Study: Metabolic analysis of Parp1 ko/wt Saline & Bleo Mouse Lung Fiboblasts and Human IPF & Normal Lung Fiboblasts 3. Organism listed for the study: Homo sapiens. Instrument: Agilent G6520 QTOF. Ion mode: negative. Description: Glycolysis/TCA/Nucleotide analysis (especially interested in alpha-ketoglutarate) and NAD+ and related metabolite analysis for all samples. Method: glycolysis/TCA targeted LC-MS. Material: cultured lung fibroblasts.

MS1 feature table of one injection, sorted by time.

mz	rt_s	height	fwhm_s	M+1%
937.097	547	9.7e2	25	151
347.007	547	9.4e2	20	-
631.149	547	8.8e2	16	-
171.100	547	7.6e2	54	-
1003.211	548	1.3e3	25	-
143.109	548	9.9e2	10	-
393.088	548	9.5e2	19	-
410.131	548	9.3e2	12	-
252.019	548	8.8e2	31	-
630.176	549	1.8e3	55	-
125.110	549	1.4e3	9	-
1190.139	549	1.1e3	32	-
693.970	549	9.5e2	51	-
168.014	549	8.7e2	14	-
897.060	549	7.9e2	10	-
494.241	550	2.3e3	19	-
1003.105	550	2.2e3	20	-
936.599	550	1.6e3	28	-
1126.621	551	2.2e3	31	42
628.060	551	9.8e2	20	-
303.230	553	8.9e2	31	-
370.231	554	1.8e3	28	-
1064.629	554	1.2e3	12	30
879.088	554	9.4e2	40	-
175.088	555	9.1e2	10	-
753.178	555	8.0e2	31	-
1146.106	556	1.0e3	42	38
357.931	557	8.1e2	92	-
121.031	559	1.7e3	56	-
898.069	559	8.6e2	51	-
1021.088	560	1.2e3	55	-
303.233	560	7.5e2	31	-
143.107	561	1.1e3	72	-
787.032	562	1.2e3	27	-
305.024	563	1.2e3	27	-
135.030	564	2.0e3	23	-
171.137	564	1.2e3	35	-
253.216	564	1.2e3	65	-
514.287	564	8.9e2	8	-
773.055	564	8.3e2	57	-
912.047	565	1.1e3	58	-
196.027	565	9.4e2	23	-
897.057	565	8.2e2	7	-
299.101	566	1.8e3	47	-
284.265	566	1.2e3	6	-
771.060	567	2.1e3	61	31
646.046	567	1.0e3	30	-
896.040	568	2.9e3	56	-
241.216	568	1.7e3	41	-
130.086	568	1.3e3	38	-
299.005	568	8.1e2	10	-
167.022	568	7.8e2	12	-
221.023	569	8.7e2	13	-
521.030	570	2.7e3	43	-
537.005	570	1.7e3	32	-
631.146	570	1.0e3	19	-
175.084	571	1.7e3	14	-
408.148	571	1.0e3	36	-
468.103	572	2.9e3	40	-
1062.017	572	1.4e3	107	-
227.201	572	1.3e3	41	-
410.127	572	7.8e2	35	-
74.025	573	2.0e3	41	-
285.103	573	1.5e3	54	-
222.133	573	9.0e2	41	-
115.075	574	1.2e3	51	-
790.227	575	2.3e3	60	-
470.102	575	2.0e3	60	-
222.136	575	1.1e3	16	-
286.977	576	2.8e3	45	-
647.155	576	1.2e3	37	-
1031.005	576	1.0e3	7	-
649.227	576	9.1e2	13	-
179.055	576	7.8e2	12	-
284.265	577	1.2e3	11	-
176.043	577	1.1e3	44	-
308.034	577	9.2e2	10	-
373.173	578	8.6e2	15	-
256.236	579	2.2e3	74	-
1176.232	579	1.5e3	84	36
193.053	579	1.1e3	54	-
261.135	580	8.2e2	13	-
175.087	581	2.3e3	25	-
223.020	581	8.5e2	23	-
109.040	582	2.2e3	39	-
351.217	583	1.2e3	29	-
313.114	583	1.1e3	19	-
316.114	584	1.3e3	57	-
308.030	584	9.5e2	31	-
791.227	584	9.0e2	59	-
193.050	584	8.2e2	7	-
116.072	587	1.0e3	29	-
299.002	587	9.3e2	52	-
171.138	589	1.5e3	8	-
490.149	589	1.3e3	32	-
305.032	589	9.0e2	10	-
152.003	589	8.0e2	13	-
181.965	591	1.5e3	12	-
787.529	591	1.2e3	38	-
189.090	592	7.9e2	10	-
